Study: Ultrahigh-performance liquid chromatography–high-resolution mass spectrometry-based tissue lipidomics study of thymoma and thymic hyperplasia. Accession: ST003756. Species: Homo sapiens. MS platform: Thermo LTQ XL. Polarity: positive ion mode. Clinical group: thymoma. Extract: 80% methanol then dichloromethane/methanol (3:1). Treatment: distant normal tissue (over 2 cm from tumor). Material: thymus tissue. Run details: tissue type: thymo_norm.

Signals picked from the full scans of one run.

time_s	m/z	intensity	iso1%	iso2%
411	808.540	1.4e4	-	-
411	705.639	1.3e4	-	-
411	187.126	1.0e4	-	-
412	784.546	5.9e4	-	-
412	705.620	3.9e4	29	-
412	888.565	3.7e4	43	-
412	782.532	3.2e4	-	-
412	632.524	2.7e4	52	-
412	705.560	2.4e4	68	-
412	768.590	2.3e4	-	-
412	905.636	1.9e4	-	-
412	758.821	1.6e4	-	-
412	876.561	1.3e4	-	-
412	226.151	1.2e4	-	-
412	809.625	1.2e4	-	-
412	113.107	1.1e4	-	-
413	100.735	2.7e4	-	-
413	1141.907	1.5e4	-	-
413	760.642	1.5e4	-	-
413	184.170	1.4e4	-	-
413	114.066	1.1e4	-	-
414	627.534	5.5e4	-	-
414	198.240	4.7e4	-	-
414	200.109	3.2e4	-	-
414	909.545	2.4e4	56	-
414	932.624	2.1e4	-	-
414	744.555	1.7e4	-	-
414	781.622	1.3e4	-	-
414	122.125	1.2e4	-	-
414	838.562	1.0e4	-	-
414	758.227	9.6e3	-	-
414	244.191	9.4e3	-	-
415	930.605	5.6e4	64	-
415	887.563	5.4e4	-	-
415	905.550	2.0e4	-	-
415	705.629	1.9e4	-	-
415	768.560	1.7e4	-	-
415	783.613	1.7e4	-	-
415	904.524	1.5e4	-	-
416	759.540	7.7e4	-	-
416	904.632	4.7e4	34	-
416	904.549	3.6e4	51	-
416	758.713	2.9e4	-	-
416	758.441	2.9e4	-	-
416	759.648	2.5e4	-	-
416	908.600	2.1e4	-	-
416	759.457	2.0e4	-	-
416	759.702	1.9e4	-	-
416	759.406	1.7e4	-	-
416	904.515	1.6e4	-	-
416	758.308	1.4e4	-	-
416	758.876	1.4e4	-	-
416	864.640	1.1e4	-	-
417	524.503	3.7e4	31	-
417	904.641	3.0e4	54	-
417	904.664	2.4e4	-	-
417	808.644	1.5e4	-	-
417	822.598	1.0e4	-	-
417	690.543	5.5e4	28	-
417	758.851	2.0e4	-	-
417	808.626	1.9e4	-	-
417	957.527	1.5e4	-	-
417	810.543	1.2e4	-	-
417	933.623	1.0e4	-	-
418	758.666	5.0e4	-	-
418	758.418	3.6e4	-	-
418	758.799	1.4e4	-	-
418	821.588	1.0e4	-	-
419	758.410	3.0e4	-	-
419	759.729	1.5e4	-	-
419	125.986	1.3e4	-	-
419	1142.913	1.3e4	-	-
419	902.573	1.2e4	-	-
419	703.556	1.2e4	-	-
419	760.505	1.2e4	-	-
419	770.568	1.1e4	-	-
419	116.143	9.4e3	-	-
420	758.519	8.5e4	41	-
420	759.491	2.6e4	-	-
420	800.421	1.9e4	-	-
420	283.548	9.8e3	-	-
420	627.460	9.5e3	-	-
421	758.641	8.9e4	-	-
421	759.514	4.9e4	-	-
421	717.611	1.1e4	-	-
422	758.466	3.0e4	62	-
422	429.503	2.5e4	-	-
422	966.374	1.8e4	-	-
422	339.345	9.3e3	-	-
423	759.616	6.1e4	-	-
423	766.646	1.4e4	-	-
423	766.497	1.3e4	-	-
423	627.505	1.0e4	-	-
424	784.696	4.3e4	52	-
424	768.557	2.1e4	-	-
424	756.556	1.3e4	-	-
424	241.596	1.2e4	-	-
424	198.161	1.2e4	-	-
424	784.645	7.5e4	47	-
424	784.527	7.4e4	52	17
424	784.517	7.1e4	-	-
424	763.531	5.8e4	20	-
424	198.243	5.7e4	-	-
424	759.621	3.5e4	-	-
424	792.608	3.2e4	-	-
424	198.323	1.2e4	-	-
424	315.553	1.1e4	-	-
425	792.553	1.1e5	-	-
425	769.583	9.2e4	-	-
425	785.547	7.5e4	33	-
425	785.637	4.7e4	-	-
425	788.595	4.5e4	-	-
425	200.111	3.8e4	-	-
425	786.626	2.7e4	-	-
425	785.503	2.2e4	-	-
425	800.435	2.1e4	-	-
425	196.400	2.0e4	-	-
425	784.803	1.4e4	60	-
425	618.480	1.4e4	-	-
425	191.646	1.3e4	-	-
426	784.675	4.6e4	50	-
426	784.433	2.7e4	82	-
426	784.791	1.9e4	-	-
426	785.712	1.8e4	-	-
426	784.409	1.6e4	117	-
426	784.372	1.6e4	109	-
426	784.902	1.1e4	-	-
426	1167.932	1.1e4	-	-
427	784.441	2.7e4	83	-
427	785.684	2.1e4	-	-
427	575.474	1.6e4	-	-
427	783.071	9.6e3	-	-
428	793.555	5.4e4	-	-
428	198.245	5.1e4	-	-
428	793.610	3.6e4	48	-
428	784.362	2.2e4	76	-
428	784.314	1.6e4	101	-
428	618.497	1.5e4	-	-
428	196.274	9.9e3	-	-
429	785.621	1.1e5	-	-
429	785.555	8.2e4	25	-
429	196.149	4.3e4	-	-
429	200.113	3.6e4	-	-
429	785.647	2.9e4	-	-
429	784.857	1.5e4	-	-
429	844.618	1.2e4	-	-
429	627.480	1.1e4	-	-
429	900.552	9.3e3	-	-
430	785.523	2.8e4	-	-
430	822.539	2.2e4	55	-
430	966.400	1.7e4	-	-
430	103.131	1.6e4	-	-
430	782.537	1.6e4	-	-
430	787.144	1.1e4	-	-
430	315.562	1.1e4	-	-
430	812.507	1.1e4	-	-
430	241.603	9.9e3	-	-
431	784.657	6.5e4	41	-
431	429.515	2.1e4	-	-
431	767.600	1.8e4	-	-
431	358.368	1.5e4	-	-
431	706.611	1.5e4	-	-
431	778.537	1.2e4	55	-
432	786.569	1.8e4	-	-
432	784.845	1.4e4	-	-
432	338.330	9.7e3	-	-
432	758.470	1.8e4	-	-
432	816.572	1.1e4	-	-
432	627.491	1.1e4	-	-
433	692.559	8.4e4	35	-
433	810.646	3.4e4	41	-
433	627.503	1.1e4	-	-
434	811.630	3.5e4	-	-
434	782.541	1.7e4	-	-
434	812.516	1.5e4	-	-
434	863.564	1.4e4	-	-
434	742.509	1.1e4	-	-
434	796.554	1.1e4	-	-
434	841.566	9.6e3	-	-
435	748.577	4.9e4	18	-
435	382.331	1.4e4	-	-
435	202.653	1.2e4	-	-
436	759.521	1.4e4	-	-
436	524.503	1.3e4	-	-
436	384.360	1.1e4	-	-
437	614.177	2.7e4	31	-
437	601.501	2.2e4	28	-
437	832.581	2.1e4	65	-
437	966.414	1.5e4	-	-
437	810.517	1.4e4	-	-
437	632.524	1.3e4	-	-
437	758.440	1.0e4	-	-
438	822.599	1.0e5	49	11
438	716.558	8.8e4	43	-
438	904.616	2.3e4	-	-
438	743.604	1.8e4	-	-
438	122.096	1.2e4	-	-
438	765.524	9.9e3	-	-
439	810.627	5.6e4	-	-
439	198.241	3.8e4	-	-
